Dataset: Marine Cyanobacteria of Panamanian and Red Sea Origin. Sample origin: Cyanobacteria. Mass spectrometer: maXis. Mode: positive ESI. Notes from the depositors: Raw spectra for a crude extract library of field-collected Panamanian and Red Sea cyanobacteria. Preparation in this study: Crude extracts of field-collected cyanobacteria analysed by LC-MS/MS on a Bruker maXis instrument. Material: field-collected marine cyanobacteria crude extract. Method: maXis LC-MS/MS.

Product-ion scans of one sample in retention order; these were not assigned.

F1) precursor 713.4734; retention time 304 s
280.2594|1073, 298.2727|854, 437.1954|702, 499.3226|760, 541.3782|665, 557.3686|1520, 558.3706|627, 571.3798|646, 681.4581|665, 684.4745|769, 709.4277|731, 710.4789|1054, 711.4885|1282, 713.4821|9999

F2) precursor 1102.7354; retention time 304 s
168.1041|907, 186.1122|1290, 338.2407|1290, 412.2792|3945, 413.2841|1168, 549.3593|1070, 563.3802|1299, 563.8516|898, 578.3890|1601, 1097.7018|7563, 1098.0607|915, 1098.7061|9999, 1099.7053|6611, 1100.6946|2966

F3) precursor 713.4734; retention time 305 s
280.2574|500, 285.0178|471, 298.2767|464, 441.2809|608, 443.2140|485, 499.3229|746, 544.8671|478, 557.3672|1231, 558.3716|449, 571.3826|1318, 573.3948|449, 710.4738|789, 711.4769|702, 713.4788|9999

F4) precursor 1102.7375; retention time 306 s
186.1145|917, 299.1920|1006, 398.2673|1057, 412.2782|3523, 413.2840|1108, 549.3746|796, 563.3800|917, 578.3887|1465, 749.5079|764, 1097.7010|7411, 1098.6989|9999, 1099.6937|3579, 1100.7025|1878, 1102.7422|1459

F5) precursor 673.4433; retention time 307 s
100.1114|970, 137.0965|546, 211.1416|1097, 282.1769|461, 296.1907|870, 329.2054|769, 343.2263|806, 424.2754|509, 513.3430|641, 597.3538|451, 669.4802|440, 671.4218|2693, 671.9174|2470, 673.4461|9999

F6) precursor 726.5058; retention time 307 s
142.0789|449, 298.0912|417, 538.3677|470, 556.8368|673, 564.3271|641, 575.7947|972, 589.3121|609, 663.4811|619, 668.4573|481, 696.4854|609, 723.3680|555, 724.5038|1261, 724.6030|438, 726.5101|9999

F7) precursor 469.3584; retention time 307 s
114.0928|1866, 135.1149|1172, 142.0853|3325, 143.0882|1213, 157.0685|790, 158.1146|872, 159.0821|831, 177.1305|886, 197.1170|776, 272.9665|899, 306.0692|831, 391.3396|1322, 422.2034|1349, 469.3630|9999

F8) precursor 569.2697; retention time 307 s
186.1085|1399, 352.1924|951, 398.2532|1087, 481.2643|1631, 481.7689|1087, 482.7603|1983, 483.2668|1209, 509.2562|2024, 510.2574|2296, 541.2816|1087, 566.3230|1413, 566.8541|2336, 567.2657|1385, 569.2734|9999

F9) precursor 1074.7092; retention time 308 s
186.1124|2320, 282.1796|513, 285.1792|799, 395.2658|677, 398.2658|9999, 399.2675|2223, 511.3483|525, 564.3745|2773, 565.3785|1069, 677.4578|1263, 678.4617|485, 693.4538|1169, 905.6021|557, 1074.7141|1010

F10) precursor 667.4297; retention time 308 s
100.1118|2929, 126.0539|1599, 284.1907|1886, 309.1788|3110, 311.1956|3449, 325.7090|2649, 343.2215|2373, 438.2960|2413, 440.7839|1540, 513.3457|9999, 513.8470|5869, 514.3488|2413, 535.3450|1822, 567.3763|2314

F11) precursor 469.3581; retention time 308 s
117.0725|1427, 130.0852|2071, 137.1043|837, 142.0868|2839, 169.1200|974, 186.1131|892, 300.6963|796, 377.1371|782, 409.3426|2798, 410.3421|1111, 434.2328|864, 444.0057|905, 453.7476|837, 469.3647|9999

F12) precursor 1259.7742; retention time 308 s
223.1435|1288, 297.1721|2452, 316.2002|1178, 364.2158|1178, 424.2804|2232, 438.3035|1301, 441.3035|1712, 509.3328|2137, 521.3334|2932, 539.3418|9999, 540.3481|3808, 541.3422|1726, 622.3738|2123, 1259.7855|2697
